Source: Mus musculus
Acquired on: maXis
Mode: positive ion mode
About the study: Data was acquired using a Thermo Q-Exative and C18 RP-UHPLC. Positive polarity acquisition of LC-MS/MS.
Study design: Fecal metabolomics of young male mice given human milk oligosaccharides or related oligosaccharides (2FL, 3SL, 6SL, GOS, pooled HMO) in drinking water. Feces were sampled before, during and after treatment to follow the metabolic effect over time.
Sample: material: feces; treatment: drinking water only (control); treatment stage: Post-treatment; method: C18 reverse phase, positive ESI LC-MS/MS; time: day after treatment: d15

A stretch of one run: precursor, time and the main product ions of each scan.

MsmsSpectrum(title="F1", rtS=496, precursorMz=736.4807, msms=[(87.043, 52), (99.082, 44), (108.086, 60), (115.075, 57), (117.091, 112), (157.124, 47), (175.132, 76), (215.153, 58), (233.180, 39), (313.198, 43), (331.210, 31), (389.251, 41), (393.091, 27), (521.286, 28), (579.331, 42), (637.312, 29), (637.388, 50), (695.429, 45), (707.475, 35), (707.970, 32), (733.453, 29), (736.476, 999)])

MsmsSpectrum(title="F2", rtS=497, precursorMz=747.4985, msms=[(103.076, 354), (107.985, 339), (108.087, 585), (117.092, 745), (157.123, 377), (164.101, 354), (175.133, 324), (233.175, 667), (291.220, 455), (333.153, 365), (391.192, 999), (449.232, 365), (505.333, 373), (507.278, 328), (537.660, 362), (566.337, 310), (682.416, 317), (725.461, 328), (739.448, 518), (740.434, 369), (744.460, 522), (745.464, 377)])

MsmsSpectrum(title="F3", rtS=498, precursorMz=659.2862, msms=[(103.043, 43), (117.093, 44), (175.125, 41), (195.113, 41), (256.968, 42), (305.069, 38), (307.191, 42), (321.247, 42), (344.739, 45), (353.307, 37), (359.179, 43), (385.994, 80), (403.232, 63), (424.162, 38), (508.994, 42), (587.680, 37), (613.692, 42), (639.317, 60), (656.435, 166), (656.941, 112), (657.436, 101), (659.288, 999)])

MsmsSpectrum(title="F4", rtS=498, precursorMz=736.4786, msms=[(87.042, 42), (101.070, 31), (108.086, 41), (108.103, 25), (117.091, 42), (175.135, 52), (186.125, 33), (233.177, 24), (255.155, 40), (273.168, 24), (313.205, 38), (405.206, 48), (447.293, 29), (463.249, 47), (521.291, 35), (523.688, 21), (563.382, 27), (579.335, 41), (679.449, 30), (707.480, 27), (725.476, 23), (736.475, 999)])

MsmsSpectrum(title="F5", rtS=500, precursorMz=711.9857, msms=[(103.037, 484), (108.086, 650), (117.090, 833), (157.119, 432), (157.140, 393), (175.134, 716), (215.145, 606), (351.248, 380), (361.183, 419), (389.252, 480), (419.228, 380), (447.293, 480), (505.331, 567), (506.334, 362), (535.308, 497), (651.397, 458), (685.570, 353), (685.967, 375), (708.466, 799), (708.971, 362), (709.119, 999), (709.468, 537)])

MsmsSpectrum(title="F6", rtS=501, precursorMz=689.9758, msms=[(103.039, 703), (117.091, 999), (157.121, 313), (161.080, 389), (175.133, 717), (233.174, 751), (259.121, 362), (351.256, 331), (371.243, 293), (389.250, 351), (433.245, 451), (447.291, 334), (491.282, 627), (492.285, 355), (549.337, 438), (607.377, 341), (608.372, 403), (609.374, 341), (662.440, 303), (663.463, 351), (663.951, 599), (666.413, 434)])

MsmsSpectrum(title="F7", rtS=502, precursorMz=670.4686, msms=[(87.046, 598), (108.085, 777), (115.080, 606), (117.092, 389), (157.121, 709), (161.084, 299), (175.096, 329), (175.135, 999), (176.144, 307), (195.150, 602), (272.024, 333), (331.690, 295), (343.228, 487), (345.173, 367), (397.234, 329), (410.257, 299), (432.239, 307), (456.777, 384), (505.326, 401), (526.100, 303), (563.376, 320), (668.398, 452)])

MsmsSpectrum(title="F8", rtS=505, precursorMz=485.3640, msms=[(81.070, 85), (93.073, 121), (106.084, 95), (109.105, 106), (132.092, 89), (181.229, 81), (191.112, 84), (224.143, 89), (237.779, 119), (260.247, 119), (267.191, 106), (271.957, 99), (276.202, 85), (295.161, 89), (299.239, 85), (317.835, 104), (349.302, 87), (372.192, 97), (375.168, 86), (449.234, 111), (483.195, 101), (485.363, 999)])

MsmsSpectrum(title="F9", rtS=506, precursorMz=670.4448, msms=[(79.064, 30), (99.085, 32), (115.075, 40), (117.092, 41), (123.088, 32), (175.135, 47), (313.198, 58), (331.211, 44), (389.215, 39), (389.259, 46), (390.225, 38), (505.302, 49), (507.314, 32), (563.351, 45), (564.354, 34), (587.682, 31), (621.389, 41), (641.446, 65), (641.938, 83), (642.427, 42), (642.935, 36), (670.443, 999)])

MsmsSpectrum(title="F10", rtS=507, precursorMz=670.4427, msms=[(87.044, 97), (99.083, 56), (101.061, 39), (108.088, 37), (115.077, 45), (117.093, 117), (118.093, 45), (173.087, 45), (186.124, 74), (273.220, 40), (331.168, 64), (337.188, 56), (389.253, 109), (390.218, 39), (447.296, 38), (505.295, 71), (563.344, 47), (641.433, 77), (641.937, 52), (667.400, 47), (668.411, 58), (670.443, 999)])

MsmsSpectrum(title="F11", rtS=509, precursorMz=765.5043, msms=[(87.043, 34), (108.086, 106), (115.075, 39), (117.091, 114), (133.088, 32), (137.106, 38), (157.127, 46), (175.135, 46), (176.135, 28), (194.105, 32), (233.175, 62), (255.163, 32), (331.214, 40), (437.199, 40), (447.297, 45), (564.390, 39), (579.328, 32), (637.378, 46), (695.419, 39), (735.485, 30), (736.503, 31), (765.502, 999)])

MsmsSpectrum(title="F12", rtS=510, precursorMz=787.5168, msms=[(99.084, 84), (103.043, 89), (115.077, 120), (117.091, 114), (131.073, 109), (133.090, 119), (152.052, 119), (175.141, 133), (233.177, 183), (234.181, 80), (305.161, 132), (360.330, 119), (406.333, 114), (447.247, 72), (447.289, 106), (479.289, 79), (617.390, 79), (661.458, 94), (711.471, 70), (739.449, 76), (785.486, 97), (787.517, 999)])

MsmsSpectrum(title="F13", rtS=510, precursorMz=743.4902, msms=[(99.082, 39), (103.039, 63), (108.086, 27), (115.077, 27), (117.092, 43), (157.123, 31), (173.079, 31), (175.136, 76), (177.119, 33), (186.127, 34), (215.143, 31), (233.176, 67), (303.142, 27), (331.220, 37), (389.250, 33), (447.292, 43), (593.361, 31), (651.402, 42), (683.453, 28), (709.432, 42), (714.992, 36), (743.488, 999)])

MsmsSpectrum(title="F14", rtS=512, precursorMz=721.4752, msms=[(99.080, 25), (108.086, 58), (115.075, 22), (117.091, 49), (133.087, 35), (151.107, 27), (157.102, 33), (161.077, 23), (175.135, 56), (177.113, 22), (186.121, 26), (233.174, 32), (313.197, 34), (317.160, 37), (389.252, 30), (433.243, 30), (447.288, 24), (569.322, 27), (665.414, 27), (692.966, 25), (719.520, 24), (721.475, 999)])

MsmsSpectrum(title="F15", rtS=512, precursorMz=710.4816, msms=[(99.078, 283), (100.083, 299), (103.040, 908), (117.092, 681), (133.087, 404), (166.091, 271), (175.133, 477), (188.104, 287), (233.175, 481), (237.138, 245), (317.159, 263), (375.202, 999), (389.246, 419), (433.246, 439), (447.297, 257), (491.284, 356), (549.325, 429), (607.366, 512), (654.107, 229), (665.409, 572), (666.415, 259), (707.988, 301)])

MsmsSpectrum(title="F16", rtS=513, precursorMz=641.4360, msms=[(108.085, 26), (133.086, 37), (144.077, 25), (162.978, 25), (166.089, 27), (175.134, 33), (215.156, 28), (233.175, 32), (250.075, 27), (255.160, 35), (260.076, 25), (279.126, 25), (307.091, 26), (331.208, 54), (389.256, 85), (390.270, 27), (410.756, 27), (417.244, 28), (447.293, 69), (449.313, 33), (563.374, 64), (641.437, 999)])

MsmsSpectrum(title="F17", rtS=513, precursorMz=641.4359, msms=[(117.091, 51), (173.097, 36), (175.128, 52), (186.121, 36), (233.173, 40), (273.195, 31), (313.201, 37), (331.211, 43), (351.228, 32), (355.224, 31), (389.249, 83), (441.266, 35), (447.296, 71), (475.319, 32), (505.342, 33), (563.382, 39), (586.349, 31), (596.437, 35), (607.264, 40), (621.409, 32), (639.367, 34), (641.436, 999)])

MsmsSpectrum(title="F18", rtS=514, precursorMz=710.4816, msms=[(99.079, 519), (100.086, 333), (103.039, 605), (108.085, 741), (113.060, 322), (117.090, 490), (131.078, 326), (137.110, 562), (144.077, 530), (157.125, 380), (161.082, 662), (175.133, 999), (351.250, 401), (375.200, 738), (376.212, 369), (389.251, 426), (433.243, 992), (434.252, 476), (491.287, 498), (607.376, 326), (665.401, 569), (671.439, 405)])

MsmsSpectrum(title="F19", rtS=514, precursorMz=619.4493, msms=[(117.093, 104), (125.993, 125), (247.934, 117), (269.942, 133), (287.948, 91), (289.944, 212), (290.929, 97), (292.924, 112), (331.955, 264), (349.966, 98), (351.964, 166), (353.958, 134), (393.973, 330), (415.977, 144), (455.986, 279), (457.986, 168), (475.990, 319), (477.992, 566), (478.983, 108), (540.009, 999), (541.014, 110), (558.019, 324)])

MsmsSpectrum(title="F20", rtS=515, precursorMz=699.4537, msms=[(87.045, 30), (99.078, 37), (115.074, 40), (117.091, 61), (184.071, 55), (389.206, 61), (447.293, 34), (477.309, 27), (483.297, 30), (505.317, 40), (535.342, 34), (593.382, 38), (621.370, 46), (659.398, 27), (670.447, 76), (670.951, 65), (671.972, 28), (679.465, 28), (683.775, 28), (684.441, 36), (697.405, 31), (699.453, 999)])

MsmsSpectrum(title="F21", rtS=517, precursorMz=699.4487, msms=[(108.084, 22), (115.070, 23), (117.090, 60), (133.084, 23), (157.114, 30), (158.114, 21), (175.131, 50), (184.072, 27), (233.175, 41), (255.148, 26), (313.156, 25), (313.199, 28), (371.236, 32), (389.243, 37), (429.281, 22), (545.333, 24), (621.359, 41), (641.421, 30), (670.449, 61), (670.955, 27), (671.447, 29), (699.448, 999)])

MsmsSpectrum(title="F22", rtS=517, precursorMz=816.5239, msms=[(79.062, 62), (87.043, 64), (99.080, 100), (108.084, 63), (115.073, 82), (117.091, 82), (157.121, 69), (158.068, 49), (175.133, 100), (186.121, 54), (215.135, 53), (233.166, 45), (277.211, 47), (304.108, 45), (389.244, 101), (391.190, 53), (447.284, 46), (479.260, 48), (505.325, 60), (563.377, 37), (739.433, 41), (816.523, 999)])

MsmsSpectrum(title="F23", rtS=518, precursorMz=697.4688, msms=[(97.062, 557), (115.073, 939), (117.051, 927), (117.090, 999), (157.121, 604), (186.126, 520), (232.131, 479), (233.174, 682), (313.191, 574), (331.204, 479), (338.028, 508), (371.238, 676), (389.216, 652), (390.213, 652), (403.224, 479), (447.260, 759), (505.291, 843), (563.351, 825), (621.376, 592), (670.450, 867), (670.942, 903), (671.455, 490)])

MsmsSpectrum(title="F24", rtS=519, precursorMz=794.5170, msms=[(99.078, 45), (103.038, 91), (108.085, 52), (115.074, 65), (117.091, 80), (157.122, 55), (175.131, 91), (186.119, 46), (233.172, 32), (255.159, 32), (291.211, 36), (314.194, 35), (347.163, 40), (389.247, 32), (390.245, 39), (405.212, 51), (621.363, 31), (637.369, 35), (696.503, 34), (765.509, 41), (765.997, 32), (794.513, 999)])

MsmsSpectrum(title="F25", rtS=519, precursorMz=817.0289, msms=[(108.084, 48), (115.077, 141), (117.090, 213), (131.068, 52), (133.085, 78), (158.073, 48), (175.130, 85), (177.112, 62), (186.122, 72), (233.172, 90), (253.122, 45), (313.199, 63), (367.255, 47), (389.247, 60), (390.247, 51), (391.191, 70), (563.377, 49), (623.373, 48), (708.723, 50), (769.472, 69), (797.475, 59), (817.030, 999)])

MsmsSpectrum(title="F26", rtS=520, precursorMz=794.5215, msms=[(103.039, 48), (117.089, 60), (157.122, 52), (158.126, 33), (175.135, 114), (186.124, 31), (207.122, 36), (263.153, 43), (291.215, 39), (347.168, 56), (389.249, 46), (405.208, 33), (435.259, 34), (447.293, 50), (463.255, 58), (521.292, 34), (522.305, 31), (563.375, 49), (579.352, 67), (765.521, 54), (792.526, 34), (794.523, 999)])

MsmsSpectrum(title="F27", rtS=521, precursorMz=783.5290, msms=[(103.042, 473), (115.075, 567), (117.091, 883), (157.123, 531), (175.137, 999), (197.112, 419), (233.170, 424), (249.141, 406), (291.214, 513), (347.173, 767), (405.212, 794), (433.277, 803), (463.256, 950), (521.296, 455), (580.336, 388), (637.372, 557), (696.413, 442), (750.990, 419), (753.460, 598), (754.462, 491), (780.497, 446), (781.523, 486)])

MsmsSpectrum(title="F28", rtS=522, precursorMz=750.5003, msms=[(103.039, 43), (108.086, 38), (115.076, 46), (117.092, 35), (133.087, 28), (175.135, 57), (186.122, 27), (244.166, 39), (389.255, 48), (433.245, 27), (447.291, 38), (448.301, 31), (505.335, 36), (607.370, 38), (721.496, 33), (721.996, 32), (723.457, 29), (747.489, 35), (747.821, 52), (748.149, 54), (748.490, 33), (750.495, 999)])

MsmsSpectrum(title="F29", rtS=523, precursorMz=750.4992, msms=[(99.080, 30), (103.039, 30), (108.085, 33), (115.074, 28), (117.092, 45), (157.125, 28), (161.082, 27), (175.134, 67), (176.140, 24), (191.133, 25), (215.150, 31), (233.174, 43), (273.192, 24), (331.214, 23), (375.203, 38), (389.252, 60), (433.236, 30), (637.413, 47), (665.410, 50), (721.495, 70), (723.450, 28), (750.497, 999)])

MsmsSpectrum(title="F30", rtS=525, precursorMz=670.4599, msms=[(99.081, 22), (115.079, 30), (117.091, 31), (157.122, 22), (175.132, 23), (233.178, 29), (327.234, 28), (332.216, 22), (371.247, 22), (389.254, 41), (390.257, 29), (425.275, 22), (447.298, 71), (448.294, 35), (476.785, 23), (505.333, 55), (564.376, 36), (622.422, 23), (659.422, 24), (667.409, 23), (668.414, 41), (670.458, 999)])

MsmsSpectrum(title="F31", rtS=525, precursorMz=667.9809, msms=[(87.047, 322), (103.040, 446), (115.077, 243), (117.093, 486), (133.088, 236), (175.132, 472), (233.182, 272), (255.158, 277), (273.166, 243), (313.195, 212), (331.211, 231), (389.250, 994), (447.298, 999), (449.305, 224), (487.330, 238), (505.340, 739), (545.361, 224), (563.381, 396), (568.333, 234), (610.409, 222), (664.772, 246), (665.085, 291)])

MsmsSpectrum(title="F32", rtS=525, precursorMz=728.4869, msms=[(117.091, 85), (127.148, 43), (157.124, 75), (175.133, 54), (215.151, 36), (233.176, 71), (350.212, 40), (377.210, 39), (389.250, 55), (401.284, 38), (419.258, 43), (447.295, 103), (448.311, 37), (505.337, 39), (609.699, 40), (621.410, 37), (636.725, 39), (670.454, 42), (679.442, 43), (699.482, 56), (700.484, 38), (728.481, 999)])

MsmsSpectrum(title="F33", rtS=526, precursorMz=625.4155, msms=[(133.089, 37), (289.941, 33), (373.967, 34), (393.968, 32), (415.973, 55), (437.240, 36), (447.297, 32), (455.987, 69), (457.985, 40), (462.266, 30), (475.997, 48), (477.991, 62), (540.008, 193), (541.016, 60), (558.019, 77), (622.034, 999), (623.035, 296), (623.385, 37), (625.412, 170)])

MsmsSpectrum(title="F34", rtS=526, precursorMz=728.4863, msms=[(108.087, 35), (115.077, 56), (117.089, 42), (157.104, 32), (157.125, 34), (175.135, 47), (177.117, 33), (233.175, 54), (273.173, 32), (313.195, 42), (389.254, 59), (390.214, 43), (396.095, 32), (419.259, 31), (447.269, 34), (448.306, 35), (477.314, 34), (519.324, 32), (651.435, 32), (699.474, 50), (699.979, 86), (728.480, 999)])

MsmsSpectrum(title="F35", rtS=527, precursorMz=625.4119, msms=[(117.093, 60), (133.086, 34), (289.948, 30), (331.956, 44), (352.953, 31), (393.974, 69), (413.981, 40), (447.290, 48), (455.992, 51), (475.997, 56), (477.995, 66), (540.010, 122), (541.015, 47), (558.021, 70), (622.031, 999), (623.034, 406), (625.406, 183)])

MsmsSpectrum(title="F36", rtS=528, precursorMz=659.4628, msms=[(99.081, 305), (115.074, 238), (117.090, 999), (133.085, 261), (157.122, 477), (175.134, 396), (197.112, 241), (254.140, 277), (319.177, 238), (331.216, 227), (353.215, 312), (389.249, 561), (391.226, 234), (447.247, 259), (447.291, 490), (448.290, 323), (505.334, 247), (506.345, 238), (564.379, 238), (581.358, 229), (626.396, 280), (656.747, 252)])

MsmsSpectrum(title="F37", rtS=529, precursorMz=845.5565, msms=[(87.046, 55), (98.065, 45), (115.076, 53), (117.090, 119), (137.112, 44), (147.065, 50), (157.106, 46), (157.122, 52), (175.134, 88), (179.114, 71), (186.124, 71), (233.173, 50), (333.152, 47), (389.251, 88), (447.295, 97), (449.236, 57), (565.331, 54), (565.373, 45), (623.359, 72), (681.421, 58), (740.424, 45), (845.556, 999)])

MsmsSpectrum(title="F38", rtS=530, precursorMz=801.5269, msms=[(87.043, 29), (97.065, 49), (99.079, 41), (108.085, 38), (117.089, 77), (157.121, 34), (161.079, 26), (175.131, 98), (186.125, 34), (206.138, 35), (233.176, 63), (361.176, 41), (389.240, 29), (429.288, 26), (433.239, 26), (447.291, 64), (477.266, 39), (593.340, 36), (651.389, 27), (709.438, 28), (772.537, 31), (801.523, 999)])

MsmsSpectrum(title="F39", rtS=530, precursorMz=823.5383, msms=[(99.079, 34), (103.039, 43), (108.084, 41), (115.075, 51), (117.089, 36), (133.087, 54), (157.101, 40), (175.131, 44), (186.121, 41), (233.175, 43), (313.201, 51), (389.246, 48), (447.289, 32), (463.292, 33), (505.332, 34), (622.413, 37), (637.379, 46), (753.457, 34), (781.537, 32), (811.524, 32), (812.534, 37), (823.534, 999)])

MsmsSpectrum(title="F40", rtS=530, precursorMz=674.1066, msms=[(115.073, 144), (117.089, 154), (133.087, 113), (166.088, 126), (175.132, 125), (177.112, 110), (271.150, 112), (352.190, 100), (361.223, 100), (377.166, 90), (404.234, 89), (405.237, 98), (447.286, 102), (460.289, 89), (581.342, 108), (614.740, 133), (621.409, 101), (623.400, 89), (670.454, 291), (670.954, 279), (671.453, 300), (674.102, 999)])

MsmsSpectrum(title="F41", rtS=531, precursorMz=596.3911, msms=[(115.073, 177), (117.088, 492), (146.027, 205), (175.135, 233), (215.133, 154), (218.109, 161), (255.062, 188), (312.329, 285), (313.200, 248), (331.208, 167), (331.687, 145), (388.046, 147), (389.250, 291), (407.224, 184), (463.245, 177), (505.327, 423), (523.310, 154), (562.399, 148), (563.363, 182), (576.861, 147), (581.342, 235), (596.383, 999)])

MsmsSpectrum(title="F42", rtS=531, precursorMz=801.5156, msms=[(99.078, 28), (103.037, 30), (108.083, 41), (115.075, 33), (117.089, 71), (157.102, 32), (157.121, 47), (175.130, 42), (233.172, 43), (234.170, 28), (389.243, 27), (447.287, 32), (477.262, 32), (505.329, 29), (535.311, 28), (593.346, 37), (594.355, 36), (651.379, 34), (709.423, 42), (767.468, 42), (799.463, 27), (801.517, 999)])

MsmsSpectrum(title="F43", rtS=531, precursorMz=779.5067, msms=[(87.044, 35), (103.038, 49), (108.085, 47), (115.073, 73), (117.089, 113), (118.091, 32), (157.120, 48), (175.131, 58), (186.118, 37), (215.141, 30), (234.175, 32), (389.248, 77), (433.238, 31), (447.293, 56), (491.274, 31), (505.325, 61), (564.365, 40), (607.351, 42), (608.363, 32), (751.007, 31), (751.490, 34), (779.502, 999)])

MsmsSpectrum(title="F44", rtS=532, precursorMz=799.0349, msms=[(99.079, 405), (108.085, 386), (117.090, 825), (157.119, 647), (175.130, 999), (186.123, 414), (201.111, 414), (233.174, 355), (331.205, 635), (361.183, 426), (389.246, 349), (419.219, 660), (429.276, 460), (447.281, 395), (505.335, 560), (535.300, 401), (563.371, 377), (593.350, 831), (709.416, 401), (767.462, 476), (795.520, 395), (797.498, 380)])

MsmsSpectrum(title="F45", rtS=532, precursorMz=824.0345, msms=[(99.080, 101), (115.077, 78), (117.090, 123), (131.071, 81), (133.082, 64), (175.131, 147), (176.134, 111), (197.115, 76), (233.176, 158), (239.144, 81), (291.211, 115), (377.213, 75), (389.247, 91), (435.250, 67), (447.255, 61), (447.285, 68), (490.307, 62), (494.291, 70), (505.325, 64), (621.412, 95), (822.509, 99), (824.035, 999)])

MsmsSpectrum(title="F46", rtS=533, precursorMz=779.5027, msms=[(99.077, 32), (103.037, 37), (117.088, 81), (161.079, 40), (175.130, 77), (176.132, 36), (179.096, 31), (215.140, 29), (219.118, 27), (233.171, 41), (255.152, 53), (317.150, 32), (331.198, 30), (389.244, 46), (429.271, 25), (447.286, 36), (505.321, 30), (563.376, 27), (607.352, 28), (750.495, 31), (750.987, 32), (779.500, 999)])

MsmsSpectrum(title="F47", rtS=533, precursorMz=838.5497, msms=[(108.086, 70), (117.088, 170), (157.101, 57), (175.131, 93), (186.117, 51), (215.137, 52), (233.170, 82), (313.192, 74), (380.241, 42), (389.246, 81), (433.235, 47), (447.280, 47), (467.302, 47), (487.320, 46), (493.293, 60), (505.330, 68), (551.325, 65), (667.402, 50), (680.445, 44), (726.444, 42), (784.484, 54), (838.547, 999)])

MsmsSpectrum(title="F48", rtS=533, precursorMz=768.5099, msms=[(99.078, 612), (103.038, 999), (115.072, 342), (117.089, 585), (166.087, 308), (175.132, 466), (197.112, 400), (233.169, 488), (375.196, 333), (389.243, 378), (433.233, 533), (447.297, 340), (491.275, 443), (549.315, 522), (607.359, 340), (666.394, 347), (723.441, 693), (724.436, 378), (765.493, 457), (766.011, 344), (766.490, 434), (766.811, 452)])

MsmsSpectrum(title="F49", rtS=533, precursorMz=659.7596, msms=[(115.072, 130), (117.089, 244), (133.084, 167), (157.117, 118), (175.132, 127), (188.096, 121), (233.175, 120), (277.141, 96), (389.248, 79), (418.247, 83), (438.226, 87), (447.284, 185), (455.254, 103), (481.273, 119), (505.325, 170), (525.280, 85), (553.305, 95), (563.362, 93), (597.317, 116), (600.381, 91), (607.865, 80), (659.752, 999)])

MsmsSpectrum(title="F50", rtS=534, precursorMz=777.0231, msms=[(99.080, 289), (103.038, 300), (115.075, 520), (117.089, 999), (157.119, 801), (175.130, 595), (177.116, 454), (219.124, 330), (233.169, 685), (299.143, 305), (331.202, 292), (389.217, 267), (389.244, 267), (433.238, 416), (447.283, 350), (491.276, 360), (505.327, 413), (563.365, 297), (607.354, 765), (723.433, 308), (737.471, 281), (751.005, 294)])

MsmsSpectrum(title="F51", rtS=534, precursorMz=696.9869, msms=[(99.079, 217), (108.083, 268), (117.089, 813), (157.120, 355), (175.132, 780), (177.114, 270), (186.119, 535), (195.108, 211), (233.170, 330), (244.166, 227), (313.192, 227), (371.236, 387), (389.247, 999), (438.240, 231), (447.282, 571), (503.308, 223), (505.326, 809), (545.361, 255), (561.350, 229), (563.370, 446), (621.407, 405), (679.100, 231)])

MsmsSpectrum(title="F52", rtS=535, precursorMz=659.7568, msms=[(89.058, 158), (99.076, 171), (115.072, 278), (117.088, 201), (133.084, 163), (157.121, 196), (173.078, 127), (175.130, 127), (233.168, 108), (313.198, 110), (375.235, 117), (389.245, 213), (390.246, 149), (447.287, 184), (455.269, 130), (505.332, 208), (563.371, 115), (604.724, 130), (607.381, 118), (607.871, 127), (658.063, 179), (659.753, 999)])

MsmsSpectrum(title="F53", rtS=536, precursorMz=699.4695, msms=[(115.074, 23), (117.089, 75), (157.101, 29), (175.131, 29), (177.109, 18), (186.118, 23), (233.170, 15), (313.192, 18), (331.208, 25), (389.248, 28), (390.246, 15), (407.221, 12), (429.285, 21), (437.227, 16), (446.274, 15), (447.283, 33), (448.292, 25), (505.333, 35), (563.361, 19), (621.410, 41), (679.448, 16), (699.469, 999)])

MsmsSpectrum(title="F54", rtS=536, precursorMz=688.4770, msms=[(117.090, 999), (157.122, 196), (175.131, 557), (233.171, 217), (234.172, 185), (255.155, 227), (313.196, 244), (331.203, 363), (371.239, 241), (389.245, 787), (390.249, 201), (447.286, 667), (448.289, 182), (505.327, 703), (506.328, 238), (563.369, 569), (564.374, 226), (619.393, 228), (621.413, 344), (622.421, 213), (679.449, 377), (680.454, 209)])

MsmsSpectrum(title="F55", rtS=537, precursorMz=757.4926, msms=[(115.077, 52), (117.088, 72), (157.106, 47), (175.096, 43), (175.130, 54), (186.126, 42), (205.145, 35), (291.211, 37), (389.207, 54), (389.242, 81), (419.260, 36), (445.271, 39), (447.254, 44), (491.305, 37), (563.330, 40), (564.335, 45), (679.405, 50), (709.454, 37), (728.484, 45), (728.986, 85), (738.457, 35), (757.490, 999)])

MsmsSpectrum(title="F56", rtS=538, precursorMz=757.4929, msms=[(115.074, 56), (117.089, 124), (157.120, 48), (175.132, 114), (186.117, 51), (215.138, 117), (233.172, 46), (285.176, 48), (291.209, 59), (313.195, 68), (389.245, 54), (419.267, 47), (447.251, 61), (447.281, 56), (505.307, 52), (563.368, 85), (621.378, 47), (651.427, 52), (728.490, 47), (728.992, 49), (729.501, 46), (757.491, 999)])

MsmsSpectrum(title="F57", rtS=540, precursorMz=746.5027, msms=[(99.080, 631), (115.073, 716), (117.053, 965), (117.090, 622), (175.098, 525), (175.132, 898), (213.105, 487), (215.138, 656), (233.177, 466), (313.193, 936), (389.212, 855), (389.248, 614), (447.250, 533), (447.279, 483), (448.278, 474), (505.295, 936), (549.362, 529), (563.333, 999), (563.375, 542), (661.424, 457), (679.422, 783), (737.462, 749)])

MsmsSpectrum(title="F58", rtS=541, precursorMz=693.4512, msms=[(103.041, 131), (117.091, 321), (133.085, 163), (177.116, 96), (188.103, 111), (233.172, 176), (254.135, 94), (349.180, 95), (373.238, 115), (393.231, 100), (433.277, 109), (447.291, 140), (481.249, 98), (505.335, 98), (513.299, 105), (526.318, 114), (569.306, 149), (600.359, 105), (634.076, 117), (647.408, 105), (651.430, 131), (693.448, 999)])

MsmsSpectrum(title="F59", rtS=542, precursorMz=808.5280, msms=[(87.043, 32), (99.079, 41), (103.038, 31), (117.090, 86), (157.120, 41), (175.129, 34), (186.121, 30), (231.152, 29), (233.175, 32), (313.192, 43), (331.204, 35), (433.239, 65), (447.286, 55), (491.282, 42), (549.315, 76), (563.367, 33), (607.359, 38), (608.355, 34), (621.412, 42), (724.436, 39), (781.478, 44), (808.526, 999)])

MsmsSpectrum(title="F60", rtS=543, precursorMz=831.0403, msms=[(115.074, 44), (117.089, 127), (167.095, 37), (175.131, 54), (205.105, 52), (233.175, 52), (255.147, 40), (291.212, 36), (389.249, 63), (419.220, 49), (447.285, 43), (478.268, 52), (505.335, 43), (535.316, 36), (563.366, 48), (583.385, 38), (593.382, 49), (643.420, 37), (737.515, 58), (768.479, 40), (769.444, 41), (831.039, 999)])

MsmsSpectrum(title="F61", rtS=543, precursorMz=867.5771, msms=[(87.043, 39), (89.061, 53), (115.076, 62), (117.090, 110), (133.087, 49), (157.098, 43), (157.123, 48), (175.132, 93), (177.112, 55), (186.119, 51), (233.171, 49), (291.208, 36), (313.195, 44), (387.237, 46), (389.253, 57), (448.306, 38), (449.261, 38), (505.329, 43), (621.413, 57), (667.423, 53), (753.470, 35), (867.574, 999)])

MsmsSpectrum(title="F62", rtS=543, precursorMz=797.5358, msms=[(81.067, 294), (103.037, 614), (115.073, 269), (117.089, 545), (157.118, 284), (175.096, 266), (175.129, 419), (219.124, 387), (233.172, 432), (277.174, 284), (375.193, 705), (433.235, 770), (447.286, 417), (505.329, 508), (549.322, 286), (607.360, 377), (665.396, 410), (723.437, 686), (781.478, 587), (794.521, 770), (795.028, 999), (795.532, 501)])

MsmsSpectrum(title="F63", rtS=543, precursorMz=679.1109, msms=[(99.080, 483), (103.039, 461), (108.083, 397), (115.075, 568), (117.090, 999), (133.086, 425), (157.118, 305), (175.133, 394), (177.107, 699), (188.100, 321), (305.152, 409), (367.212, 415), (375.237, 477), (491.323, 376), (563.370, 385), (585.363, 305), (629.380, 305), (641.358, 388), (651.429, 379), (667.415, 333), (677.076, 394), (677.421, 333)])
